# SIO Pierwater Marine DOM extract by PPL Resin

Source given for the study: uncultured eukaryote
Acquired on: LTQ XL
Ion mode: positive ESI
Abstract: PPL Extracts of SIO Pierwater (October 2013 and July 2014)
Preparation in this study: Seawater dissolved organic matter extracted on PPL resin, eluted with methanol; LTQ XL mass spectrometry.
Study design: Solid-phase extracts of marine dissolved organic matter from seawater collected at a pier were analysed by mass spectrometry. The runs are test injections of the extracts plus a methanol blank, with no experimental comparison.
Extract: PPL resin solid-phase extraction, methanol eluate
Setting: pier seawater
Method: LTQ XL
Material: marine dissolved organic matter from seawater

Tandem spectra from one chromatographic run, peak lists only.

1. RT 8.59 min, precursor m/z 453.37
435.351 = 999 / 421.209 = 519 / 322.327 = 178 / 393.305 = 136 / 409.298 = 107 / 379.301 = 99 / 436.279 = 78 / 422.321 = 75 / 391.397 = 54 / 417.323 = 48 /
425.301 = 40

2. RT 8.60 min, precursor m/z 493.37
461.260 = 999 / 475.217 = 587 / 449.271 = 300 / 433.232 = 269 / 419.351 = 164 / 431.376 = 125 / 462.235 = 93 / 457.366 = 83 / 443.235 = 79 / 417.249 = 79 /
405.309 = 78 / 335.280 = 76 / 365.168 = 57 / 389.402 = 56 / 391.371 = 51 / 463.348 = 49 / 476.209 = 49 / 361.286 = 43

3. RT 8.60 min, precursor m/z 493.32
461.236 = 999 / 475.285 = 612 / 449.348 = 276 / 433.380 = 231 / 419.388 = 151 / 431.252 = 94 / 457.249 = 85 / 365.295 = 80 / 405.243 = 77 / 389.374 = 71 /
463.372 = 66 / 447.237 = 66 / 417.306 = 61 / 462.256 = 56 / 335.335 = 49 / 391.326 = 45 / 443.265 = 44 / 361.267 = 42

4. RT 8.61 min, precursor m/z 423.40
391.227 = 999 / 405.188 = 603 / 406.232 = 337 / 392.195 = 305 / 363.270 = 271 / 379.330 = 228 / 361.347 = 141 / 364.336 = 129 / 349.260 = 98 / 373.273 = 96 /
387.231 = 89 / 335.218 = 67 / 350.277 = 64 / 359.253 = 57 / 380.185 = 56 / 365.378 = 56 / 319.176 = 55 / 393.385 = 55

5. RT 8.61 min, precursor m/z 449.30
417.308 = 999 / 431.267 = 758 / 389.248 = 368 / 405.393 = 329 / 432.282 = 234 / 418.303 = 208 / 375.310 = 146 / 390.186 = 137 / 387.244 = 121 / 361.299 = 116 /
419.359 = 107 / 347.232 = 100 / 421.243 = 92 / 321.309 = 91 / 373.356 = 89 / 413.391 = 86 / 345.132 = 85 / 391.392 = 82

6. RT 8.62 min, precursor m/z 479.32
447.340 = 999 / 461.295 = 674 / 435.220 = 376 / 419.304 = 250 / 417.298 = 197 / 405.380 = 148 / 403.269 = 100 / 443.318 = 86 / 391.408 = 75 / 351.265 = 74 /
429.238 = 64 / 375.291 = 63 / 421.389 = 61 / 462.361 = 59 / 433.284 = 56 / 449.312 = 52 / 415.259 = 50 / 377.294 = 48

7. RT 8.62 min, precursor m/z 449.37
417.313 = 999 / 431.272 = 610 / 405.301 = 466 / 418.308 = 351 / 389.231 = 330 / 432.346 = 268 / 375.375 = 202 / 387.277 = 140 / 403.275 = 135 / 390.300 = 126 /
373.322 = 113 / 406.350 = 103 / 376.306 = 97 / 345.369 = 95 / 388.260 = 92 / 391.412 = 82 / 421.294 = 80 / 343.249 = 76

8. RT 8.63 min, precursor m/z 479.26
447.254 = 999 / 461.268 = 620 / 419.265 = 344 / 435.403 = 246 / 405.211 = 203 / 417.348 = 156 / 391.353 = 110 / 351.262 = 66 / 443.286 = 56 / 421.314 = 56 /
449.412 = 55 / 375.278 = 55 / 403.311 = 55 / 377.265 = 54 / 333.260 = 53 / 373.416 = 53 / 434.786 = 51 / 451.283 = 50

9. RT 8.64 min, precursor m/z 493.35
461.271 = 999 / 475.295 = 555 / 433.361 = 338 / 449.395 = 297 / 419.312 = 191 / 431.314 = 168 / 405.272 = 93 / 457.254 = 83 / 417.313 = 82 / 365.268 = 72 /
391.271 = 71 / 389.308 = 63 / 443.384 = 55 / 347.284 = 54 / 435.241 = 45 / 463.364 = 45 / 447.211 = 42 / 476.337 = 41

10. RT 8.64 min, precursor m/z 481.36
449.287 = 999 / 463.286 = 732 / 421.213 = 520 / 437.387 = 278 / 407.247 = 202 / 419.354 = 125 / 393.368 = 104 / 405.330 = 84 / 353.224 = 79 / 464.305 = 76 /
377.334 = 72 / 451.304 = 70 / 445.370 = 69 / 379.348 = 67 / 435.331 = 67 / 450.346 = 62 / 395.161 = 61 / 431.373 = 60

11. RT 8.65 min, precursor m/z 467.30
435.245 = 999 / 449.263 = 602 / 407.298 = 366 / 423.194 = 188 / 393.264 = 135 / 405.287 = 88 / 325.209 = 85 / 379.286 = 75 / 421.346 = 65 / 437.396 = 65 /
403.296 = 62 / 431.277 = 61 / 417.271 = 61 / 391.261 = 61 / 337.308 = 56 / 353.309 = 54 / 363.391 = 53 / 439.333 = 53

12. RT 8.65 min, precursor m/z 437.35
405.192 = 999 / 419.253 = 624 / 393.283 = 255 / 377.289 = 223 / 363.320 = 126 / 375.219 = 124 / 401.311 = 80 / 420.351 = 77 / 349.276 = 66 / 406.200 = 66 /
361.267 = 65 / 391.303 = 58 / 373.323 = 57 / 387.246 = 56 / 376.452 = 50 / 407.303 = 50 / 333.205 = 46 / 309.284 = 45
